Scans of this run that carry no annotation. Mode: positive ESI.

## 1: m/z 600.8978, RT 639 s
226.9503/1000
430.9097/358
362.9224/333
498.8994/240
294.9308/227
158.9627/223
566.8893/139
431.9254/119
599.0744/119
243.9352/115

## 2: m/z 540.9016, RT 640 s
200.9504/1000
226.9492/418
158.9613/373
265.9574/243
140.9582/159
159.0410/142
362.9188/142
173.0768/139
218.9213/139
201.9545/127

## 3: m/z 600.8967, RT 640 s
226.9509/1000
362.9251/604
158.9615/497
430.9134/492
431.8995/305
498.8957/268
294.9344/232
566.8904/216
404.9127/214
430.9818/203

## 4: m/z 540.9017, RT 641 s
200.9490/1000
226.9558/402
336.9259/261
129.9836/240
132.9632/154
478.2248/151
135.0011/141
132.9839/138
158.9664/136
405.2216/136

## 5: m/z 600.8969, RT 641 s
226.9500/1000
430.9167/536
362.9277/342
158.9621/263
498.9052/260
294.9390/224
276.9365/194
326.9087/176
566.8925/171
256.9584/168

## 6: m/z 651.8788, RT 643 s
226.9506/1000
158.9606/126
383.1255/125
235.1339/123
242.9222/123
453.3589/121
244.9044/119
200.9523/117
122.0069/115
90.9748/113

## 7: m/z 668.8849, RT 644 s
226.9751/1000
362.9633/547
430.9577/307
158.9749/263
498.9574/235
294.9647/233
634.9372/187
666.7053/184
601.5660/177
258.9770/151

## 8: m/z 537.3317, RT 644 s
200.9690/1000
336.9596/426
265.9900/363
142.9547/279
316.1899/170
350.8541/157
535.3232/157
224.0840/146
294.9665/146
226.9753/144

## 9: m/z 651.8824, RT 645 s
226.9737/1000
430.9638/419
379.9545/375
567.9752/309
158.9792/302
587.6086/302
362.9646/279
242.9482/268
265.9967/250
336.9621/228

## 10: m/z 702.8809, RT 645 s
226.9847/1000
362.9804/248
158.9881/135
430.9756/122
294.9792/112
363.9822/57
227.9896/48
228.9865/42
265.9962/40
431.9722/35

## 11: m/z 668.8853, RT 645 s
226.9849/1000
362.9819/707
430.9801/563
158.9879/490
566.9676/417
498.9760/364
634.9645/349
176.0883/185
284.0119/185
258.9474/173

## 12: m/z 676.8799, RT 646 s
336.9791/1000
226.9837/906
472.9662/577
404.9734/562
539.3944/375
200.9814/372
538.4029/290
362.9801/281
537.3895/281
430.9797/251

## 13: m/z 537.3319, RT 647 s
142.9429/1000
200.9586/208
477.3134/144
197.9811/110
129.9909/95
226.9625/95
301.2370/85
335.2015/74
183.9787/72
263.1579/72

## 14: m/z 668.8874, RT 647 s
362.9362/1000
226.9614/928
430.9285/497
498.9173/395
634.9070/335
158.9691/309
394.9124/270
227.9617/243
532.8795/234
537.3297/227

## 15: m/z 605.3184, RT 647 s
537.3427/1000
200.9585/521
538.3381/400
226.9570/390
265.9716/290
540.3533/157
477.3344/150
336.9370/116
129.9934/106
243.9532/106

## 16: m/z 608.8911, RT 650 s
336.9285/1000
200.9549/728
226.9534/319
265.9620/255
337.9244/227
362.9272/188
404.9135/169
401.9299/161
430.9184/159
472.9086/139

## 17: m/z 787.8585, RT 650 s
226.9540/1000
378.9142/537
362.9232/414
158.9680/355
608.8726/320
243.9350/264
242.9305/255
129.9929/226
446.8947/223
430.9025/217

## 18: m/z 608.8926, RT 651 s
336.9254/1000
200.9513/944
404.9140/820
226.9513/524
242.9248/318
447.8944/282
265.9631/262
158.9648/259
379.9244/210
430.9144/210

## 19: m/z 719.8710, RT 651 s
226.9517/1000
362.9236/415
243.9407/364
242.9271/271
158.9647/266
294.9373/221
540.8959/207
265.9597/199
244.9680/194
227.9520/192

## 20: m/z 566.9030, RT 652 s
226.9510/1000
158.9639/449
227.9525/100
159.9712/40
362.9269/35
243.9445/26
391.3188/26
227.7678/25
270.9297/24
294.9416/24

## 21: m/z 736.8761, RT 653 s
226.9537/1000
430.9057/430
498.9081/334
702.8710/314
362.9294/311
158.9606/294
566.8810/247
634.8762/224
496.5569/160
381.2870/157

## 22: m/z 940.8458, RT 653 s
226.9523/1000
362.9250/286
430.9202/257
771.8768/239
566.8909/227
702.8812/201
158.9602/187
243.9277/184
741.8627/169
242.9209/163

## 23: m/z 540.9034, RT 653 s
200.9519/1000
226.9553/357
129.9907/153
158.9737/141
294.9369/138
481.2522/126
270.2716/123
265.9626/118
267.0584/113
301.2283/111

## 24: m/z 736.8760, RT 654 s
226.9499/1000
362.9262/414
430.9155/298
158.9649/216
294.9315/189
702.8667/173
566.8901/163
498.8951/160
733.5359/156
634.8793/144

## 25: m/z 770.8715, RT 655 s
226.9513/1000
430.9124/636
362.9272/604
294.9384/193
158.9650/147
227.9556/142
566.8907/97
498.9026/95
431.9164/92
363.9333/81

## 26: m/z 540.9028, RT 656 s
200.9512/1000
158.9632/228
90.9731/203
243.9375/128
197.9707/126
320.8572/126
289.1787/122
524.3243/122
478.8975/118
173.0831/116

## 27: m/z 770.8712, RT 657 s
226.9509/1000
362.9264/436
430.9141/372
294.9386/291
363.9291/136
498.9052/110
227.9560/87
158.9642/77
634.8809/67
431.9102/65

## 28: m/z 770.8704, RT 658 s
498.9011/1000
226.9494/890
430.9121/846
362.9251/681
566.8846/443
634.8690/201
702.8593/179
158.9663/144
567.8918/121
363.9219/105

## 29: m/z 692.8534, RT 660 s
226.9472/1000
200.9520/315
362.9271/289
216.9210/287
381.3506/192
270.9747/189
159.9640/178
265.9595/178
282.9507/178
393.2887/178

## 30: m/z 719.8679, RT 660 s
226.9486/1000
362.9269/402
310.9299/347
265.9587/336
158.9639/217
379.9166/213
311.9286/198
243.9423/187
430.9052/138
401.9373/125

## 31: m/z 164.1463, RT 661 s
134.0962/1000
135.1039/866
149.1173/352
120.0804/299
136.1118/240
121.0840/181
146.0972/156
108.0908/114
148.1128/112
115.0546/99

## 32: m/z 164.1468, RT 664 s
135.1024/1000
134.0959/796
148.1114/342
149.1181/326
120.0824/218
121.0855/183
147.0950/136
93.0557/108
46.9377/106
150.1271/94

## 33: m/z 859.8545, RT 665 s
226.9495/1000
430.9137/526
362.9270/400
447.9011/248
242.9456/232
235.1272/216
702.8588/216
270.9811/206
515.9141/203
379.9136/197

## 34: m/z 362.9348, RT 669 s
158.9627/1000
226.9490/180
159.9662/124
179.1462/124
230.0569/124
240.0598/112
247.1638/109
261.0453/109
214.0345/92
232.0639/90

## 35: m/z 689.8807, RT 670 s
226.9512/1000
362.9249/600
420.8893/420
336.9351/342
608.8853/325
158.9609/305
352.8864/302
488.8701/268
430.9077/261
265.9574/251

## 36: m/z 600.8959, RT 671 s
226.9547/1000
430.9196/595
158.9658/384
362.9312/243
498.9070/228
430.9976/159
431.9128/142
294.9389/118
326.8988/112
336.9176/108

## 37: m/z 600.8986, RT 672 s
226.9606/1000
362.9399/224
430.9343/223
158.9691/216
200.9588/89
566.8995/87
498.9276/80
263.1360/67
326.9171/64
227.9685/59

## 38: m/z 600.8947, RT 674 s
226.9696/1000
158.9752/338
362.9524/328
430.9429/254
200.9636/141
294.9562/138
566.9569/121
465.2776/93
90.9817/88
498.9293/84

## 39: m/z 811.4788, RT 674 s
226.9706/1000
401.9680/501
150.1355/489
404.9468/479
336.9502/393
265.9841/383
430.9423/316
472.9362/230
144.9458/217
148.0171/201

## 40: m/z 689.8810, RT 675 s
226.9771/1000
566.9478/490
362.9600/463
420.9279/303
430.9592/237
158.9811/234
498.9547/182
472.9514/168
285.1349/162
294.9633/160

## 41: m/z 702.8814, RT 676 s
226.9826/1000
362.9792/340
294.9774/215
430.9729/114
158.9842/98
498.9623/56
227.9823/39
228.9879/37
566.9615/26
159.9896/25

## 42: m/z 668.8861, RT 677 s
226.9834/1000
430.9745/471
498.9647/289
362.9751/286
228.9901/193
634.9633/191
294.9795/170
227.9792/157
573.2496/109
293.2740/108

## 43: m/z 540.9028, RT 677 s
200.9807/1000
226.9843/468
265.9962/350
336.9703/269
404.9676/167
310.9605/123
505.1954/111
222.0025/109
508.4260/107
466.3885/98

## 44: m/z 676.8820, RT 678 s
404.9843/1000
336.9831/844
226.9891/477
472.9868/422
266.0076/338
337.9832/306
430.9903/277
469.9992/275
242.9703/240
430.9992/225

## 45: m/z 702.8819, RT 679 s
226.9966/1000
362.9975/400
430.9983/276
294.9969/145
158.9950/134
227.9986/89
364.0031/46
432.9982/40
369.2736/39
229.0037/38

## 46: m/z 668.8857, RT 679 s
226.9931/1000
431.0034/572
566.9974/457
362.9973/395
498.9990/366
567.0084/327
158.9940/269
635.0056/137
402.0372/130
294.9960/110

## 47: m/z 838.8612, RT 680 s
430.9591/1000
226.9739/738
362.9640/715
498.9541/285
566.9494/143
294.9696/140
431.9633/126
499.9510/103
158.9803/91
227.9747/85

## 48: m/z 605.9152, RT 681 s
200.9733/1000
226.9735/700
265.9937/412
158.9779/340
336.9571/325
130.0008/253
335.1645/218
294.9726/176
271.0758/164
132.9960/151

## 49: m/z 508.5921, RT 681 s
226.9721/1000
506.6178/866
243.0462/639
238.9800/608
305.2280/598
129.9971/567
262.1230/567
150.9489/557
238.2114/536
354.3160/526

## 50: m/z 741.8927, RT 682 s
226.9507/1000
265.9588/593
362.9210/515
200.9522/398
363.9274/328
385.2258/325
401.9318/301
404.9176/277
472.8896/256
320.9689/235

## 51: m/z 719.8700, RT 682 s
226.9504/1000
362.9189/345
265.9528/292
243.9394/281
253.1310/216
379.9326/181
158.9571/175
242.9264/172
336.9284/167
717.5367/164

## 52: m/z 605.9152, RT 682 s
226.9489/1000
200.9501/897
158.9614/480
265.9593/447
336.9149/324
268.9690/195
160.9677/192
227.9524/192
243.9446/189
237.1601/179

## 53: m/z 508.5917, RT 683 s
158.9599/1000
256.2977/938
226.9480/768
246.1441/620
145.0466/535
435.2638/504
506.2369/496
320.2491/449
373.2233/449
491.1972/449

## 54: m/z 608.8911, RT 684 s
336.9248/1000
200.9525/931
226.9469/886
404.9095/738
265.9604/693
472.9009/407
266.9688/369
430.9107/352
448.0285/269
607.3730/224

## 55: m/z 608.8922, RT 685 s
200.9512/1000
226.9485/687
265.9589/273
336.9217/237
333.8789/182
245.1181/148
277.1413/133
266.9558/131
135.0017/123
274.1378/112

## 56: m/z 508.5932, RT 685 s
226.9538/1000
264.1246/592
200.9488/546
505.3286/531
270.3091/462
313.0567/446
488.2643/438
182.9672/408
405.1808/385
158.9631/354

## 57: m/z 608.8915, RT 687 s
200.9510/1000
336.9237/867
226.9500/786
265.9601/431
430.9107/295
242.9168/286
447.9064/254
266.9592/220
472.8964/214
140.9605/205

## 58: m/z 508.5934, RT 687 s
226.9489/1000
216.9234/805
421.4127/787
200.9545/740
379.0830/620
476.3109/592
506.5607/574
158.9639/565
165.0910/555
162.9348/518

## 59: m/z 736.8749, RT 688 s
226.9507/1000
430.9127/685
158.9593/511
294.9392/371
634.8743/282
566.8817/280
362.9225/234
422.8808/178
364.9576/171
702.8738/159

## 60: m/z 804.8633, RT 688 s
226.9496/1000
362.9234/440
634.8625/316
430.9111/298
498.8974/255
158.9623/173
566.8881/173
702.8696/129
768.9997/129
567.8816/125

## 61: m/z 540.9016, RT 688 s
200.9511/1000
404.9104/375
226.9514/321
336.9265/243
265.9581/241
158.9582/210
243.9449/149
268.9368/141
270.9758/134
242.9234/130

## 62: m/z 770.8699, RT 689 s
226.9500/1000
362.9268/466
430.9106/455
498.8936/157
294.9386/151
158.9608/79
227.9500/62
364.9326/58
363.9276/54
431.9150/50

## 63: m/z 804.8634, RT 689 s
226.9508/1000
430.9068/614
702.8600/369
634.8710/331
158.9612/324
498.9045/250
362.9252/248
566.8849/229
573.1631/157
363.9146/148

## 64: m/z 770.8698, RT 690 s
226.9499/1000
362.9244/587
294.9380/288
430.9141/255
158.9618/125
431.9128/112
498.9021/99
227.9538/50
566.8926/47
228.9489/45

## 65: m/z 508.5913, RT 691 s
158.9645/1000
477.3153/476
276.9264/459
200.9504/452
107.9619/435
257.3029/395
467.1907/387
226.9566/379
270.3164/355
134.9996/347

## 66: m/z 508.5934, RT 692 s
232.8984/1000
264.1607/965
298.9101/947
467.3329/930
129.9852/912
159.1040/895
443.2065/877
226.9474/842
257.2934/789
367.0330/772

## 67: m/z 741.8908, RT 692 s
226.9518/1000
265.9641/776
336.9254/643
404.9172/624
362.9232/416
158.9645/410
294.9439/366
333.9573/311
401.9310/283
472.9030/220

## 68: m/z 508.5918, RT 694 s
226.9505/1000
339.1525/569
320.8959/559
200.9484/549
182.9574/480
323.1209/480
216.9215/431
265.9534/431
351.2173/431
405.2670/431

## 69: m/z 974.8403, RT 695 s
498.9050/1000
430.9146/971
226.9521/682
634.8837/626
566.8909/520
362.9307/480
770.8541/281
158.9660/277
294.9496/220
702.8701/207

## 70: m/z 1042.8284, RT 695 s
634.8786/1000
430.9141/698
770.8552/542
566.8905/526
226.9539/504
702.8630/439
906.8449/360
362.9292/292
498.9112/292
838.8557/215

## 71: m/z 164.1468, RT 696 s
135.1048/1000
134.0970/747
149.1205/663
148.1127/447
136.1063/223
92.0574/137
150.1193/130
107.0721/116
121.0890/107
115.0558/105

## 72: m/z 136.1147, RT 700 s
121.1059/1000
120.0984/564
134.1160/327
106.0792/202
122.1105/120
108.0968/113
117.0727/72
92.0723/68
123.0921/65
96.0896/61

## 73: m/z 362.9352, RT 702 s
158.9725/1000
226.9615/489
90.9816/363
230.0748/256
92.9841/208
159.9743/186
205.9829/167
361.2390/167
242.0855/164
303.1577/155

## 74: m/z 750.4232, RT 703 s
709.3880/1000
710.3911/580
711.3847/498
712.3995/257
226.9531/195
502.8794/114
158.9693/101
686.4555/80
393.3044/71
638.8784/69

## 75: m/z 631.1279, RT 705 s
226.9563/1000
158.9685/211
430.9255/136
631.1206/80
362.9327/77
629.5333/50
294.9450/39
352.8992/38
271.1223/37
310.9176/35

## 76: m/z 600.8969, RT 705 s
226.9556/1000
362.9337/719
430.9254/486
294.9414/327
158.9668/205
227.9579/161
363.9417/125
341.3667/122
399.9252/116
431.9425/114

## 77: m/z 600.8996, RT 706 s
226.9579/1000
430.9262/604
362.9380/402
158.9665/371
294.9520/172
498.9109/132
431.9323/127
227.9626/107
352.9212/104
251.1565/101

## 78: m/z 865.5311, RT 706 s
865.5280/1000
226.9567/646
430.9348/405
287.2016/193
447.9147/190
423.2493/183
709.8403/180
227.9649/177
566.8987/177
828.8348/170

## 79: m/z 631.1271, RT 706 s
226.9586/1000
158.9665/309
362.9384/120
631.1339/78
421.9115/70
430.9109/67
227.9646/63
294.9472/59
226.9943/57
430.9498/54

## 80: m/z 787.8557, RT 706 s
226.9589/1000
362.9353/750
430.9207/743
158.9684/304
311.9389/250
242.9338/230
378.9186/208
447.9153/179
443.9381/177
702.8582/177

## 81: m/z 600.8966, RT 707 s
226.9613/1000
430.9316/508
362.9421/492
158.9683/340
498.9311/181
432.9408/124
566.9082/90
294.9554/82
567.8961/76
247.1164/73

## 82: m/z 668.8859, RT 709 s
226.9639/1000
362.9459/299
158.9713/250
430.9350/208
498.9279/203
566.9187/189
242.9426/116
268.9861/105
634.8932/105
431.9448/104

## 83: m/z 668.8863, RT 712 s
226.9689/1000
498.9398/383
430.9452/374
362.9520/254
158.9771/160
634.9319/156
363.9589/120
566.9339/118
90.9815/86
200.9677/84

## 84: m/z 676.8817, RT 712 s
336.9514/1000
404.9481/425
226.9698/385
472.9392/368
158.9770/273
362.9564/273
294.9550/247
265.9796/216
200.9636/207
345.2401/190

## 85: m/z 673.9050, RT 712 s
226.9705/1000
265.9846/853
336.9557/839
200.9694/767
401.9641/294
430.9447/260
242.9431/253
268.9663/240
311.2023/229
243.9611/226

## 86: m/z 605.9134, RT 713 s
200.9686/1000
226.9720/551
336.9607/518
265.9878/316
158.9755/246
128.9649/236
195.1202/226
227.9727/223
352.9309/223
266.9827/209

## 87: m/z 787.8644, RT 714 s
226.9720/1000
242.9497/430
362.9572/387
200.9712/279
430.9441/234
447.9377/214
310.9532/205
379.9378/199
498.9376/194
634.9294/182

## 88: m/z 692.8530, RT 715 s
226.9757/1000
216.9462/459
158.9810/394
265.9940/313
353.1251/299
200.9720/220
336.9645/220
362.9597/214
502.9347/183
352.9632/180

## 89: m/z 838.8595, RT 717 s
430.9694/1000
226.9799/751
362.9732/620
498.9629/417
294.9738/399
431.9725/182
566.9587/152
173.0976/147
158.9833/131
174.1030/91

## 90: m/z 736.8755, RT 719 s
226.9825/1000
430.9713/585
566.9622/500
362.9756/277
158.9831/252
498.9655/235
294.9824/147
702.9702/147
256.0098/121
703.0683/116

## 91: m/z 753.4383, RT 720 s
685.5378/1000
686.5412/289
226.9843/198
711.4880/187
710.4863/157
709.4788/144
712.4939/143
687.5546/130
540.9770/92
362.9727/87

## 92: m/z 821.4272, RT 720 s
685.5379/1000
686.5405/544
226.9864/212
687.5351/208
157.1050/164
430.9876/118
685.4340/99
158.1131/88
469.9922/87
420.9427/84

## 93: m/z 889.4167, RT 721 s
226.9842/1000
158.9887/273
685.5367/254
362.9826/173
229.1765/128
430.9718/101
720.6108/91
224.1543/89
231.1483/86
223.1721/74

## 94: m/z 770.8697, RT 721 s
226.9879/1000
362.9835/543
430.9819/461
158.9890/118
294.9839/109
363.9854/83
566.9774/82
498.9737/75
227.9922/47
634.9677/47

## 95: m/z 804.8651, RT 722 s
226.9884/1000
430.9810/522
498.9779/306
362.9849/267
158.9886/259
294.9858/173
702.9835/141
634.9756/137
770.9969/135
566.9788/130

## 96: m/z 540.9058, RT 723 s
200.9865/1000
226.9910/652
336.9858/347
266.0094/311
242.9669/285
268.9932/198
158.9935/186
271.0298/178
201.9874/167
340.0695/161

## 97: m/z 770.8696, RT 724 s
226.9936/1000
362.9939/537
430.9915/247
431.9936/180
294.9932/133
227.9990/104
634.9901/87
567.0011/85
158.9922/82
364.0005/81

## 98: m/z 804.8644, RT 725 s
226.9923/1000
430.9900/767
362.9888/613
770.9963/425
498.9936/412
566.9858/396
634.9960/311
315.2434/211
702.9906/189
159.9887/179

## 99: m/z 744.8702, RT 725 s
226.9922/1000
472.9866/900
430.9937/405
336.9904/326
404.9858/299
567.0014/276
608.9807/272
606.0067/266
686.5795/266
402.0126/256

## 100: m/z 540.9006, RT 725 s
200.9887/1000
226.9914/307
158.9937/297
135.0273/287
130.0127/223
202.0068/161
339.1894/161
189.0829/149
198.0069/134
174.9686/124

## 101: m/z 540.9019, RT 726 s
200.9916/1000
226.9940/627
158.9959/363
266.0102/345
243.9876/177
348.1707/177
133.0117/168
201.9950/150
130.0202/141
135.0345/138

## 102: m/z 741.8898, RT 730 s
226.9937/1000
362.9972/467
200.9872/436
336.9891/418
266.0137/316
430.9977/252
402.0056/214
404.9938/199
158.9996/166
378.9913/153

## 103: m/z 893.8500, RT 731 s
226.9960/1000
362.9934/441
498.9902/275
294.9912/259
471.0074/188
473.9970/182
158.9973/179
703.0237/179
510.4349/176
608.9902/176

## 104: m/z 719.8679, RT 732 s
226.9940/1000
266.0164/417
362.9983/340
158.9927/292
242.9717/289
243.9862/228
430.9919/223
540.9879/215
448.9992/210
353.1553/175

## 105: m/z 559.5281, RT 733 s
216.9588/1000
226.9931/828
158.9951/528
362.9954/436
218.9616/393
200.9872/374
557.4138/356
149.0437/331
352.9652/331
145.9891/319

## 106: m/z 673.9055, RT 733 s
226.9921/1000
200.9911/625
266.0105/577
336.9886/260
362.9969/227
402.0156/208
293.0118/140
202.0043/133
242.9715/127
447.3519/127

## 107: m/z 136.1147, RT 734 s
121.1093/1000
120.1011/459
106.0836/195
107.0912/129
122.1154/105
132.1043/70
120.1253/62
92.0624/59
118.0851/57
103.0730/52

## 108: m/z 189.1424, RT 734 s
149.1451/1000
134.1185/710
173.1359/354
150.1554/261
174.1503/217
148.1367/191
173.1589/175
160.1445/166
149.0687/162
121.1096/159

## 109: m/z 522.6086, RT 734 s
158.9894/1000
226.9894/852
227.0105/629
385.2493/565
347.2455/519
270.9688/509
251.0517/491
142.9933/482
479.3631/472
481.3872/472

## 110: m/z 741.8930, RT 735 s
226.9927/1000
266.0107/425
336.9868/366
158.9963/316
200.9859/259
229.0122/238
498.9823/219
385.2357/191
447.9843/188
444.0056/175

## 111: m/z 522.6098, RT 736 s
226.9904/1000
200.9895/737
158.9956/496
520.8953/423
162.9774/416
130.0134/380
238.2965/343
202.0000/336
277.1890/336
375.3254/336

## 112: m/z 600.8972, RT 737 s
226.9921/1000
362.9923/447
430.9922/326
158.9927/226
498.9814/123
228.9925/107
294.9824/87
570.9617/87
566.9893/86
432.9927/78

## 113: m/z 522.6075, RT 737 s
226.9859/1000
237.1479/537
216.9694/521
135.0353/504
266.0097/504
163.1318/496
227.9982/488
385.2408/480
298.9669/455
486.3268/438

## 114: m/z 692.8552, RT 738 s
226.9904/1000
362.9895/680
216.9590/638
430.9837/449
200.9841/249
336.9820/205
340.9664/163
408.9646/160
158.9889/157
352.9706/157

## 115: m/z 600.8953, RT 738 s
226.9883/1000
430.9876/810
362.9904/623
498.9810/328
566.9855/310
158.9908/291
567.9769/161
598.9844/132
243.9848/124
260.0179/120

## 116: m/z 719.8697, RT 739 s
226.9895/1000
242.9699/484
294.9892/381
362.9898/251
430.9800/232
158.9899/230
379.9810/227
447.9815/195
200.9802/189
302.1750/176

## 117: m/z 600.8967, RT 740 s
226.9903/1000
430.9913/353
362.9908/334
158.9887/233
294.9883/178
364.0037/157
498.9803/137
432.0493/104
227.9925/97
567.9948/92

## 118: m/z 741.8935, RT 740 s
336.9805/1000
226.9891/993
266.0064/947
200.9845/624
404.9865/597
158.9921/290
267.0076/267
294.9934/250
369.2736/230
381.3787/213

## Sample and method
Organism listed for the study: Scleractinia
Acquired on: maXis
Preparation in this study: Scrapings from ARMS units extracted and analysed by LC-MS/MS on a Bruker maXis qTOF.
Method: maXis qTOF LC-MS
Material: ARMS unit scrapings
Setting: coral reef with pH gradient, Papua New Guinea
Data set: Papua New Guinea pH gradient ARMS
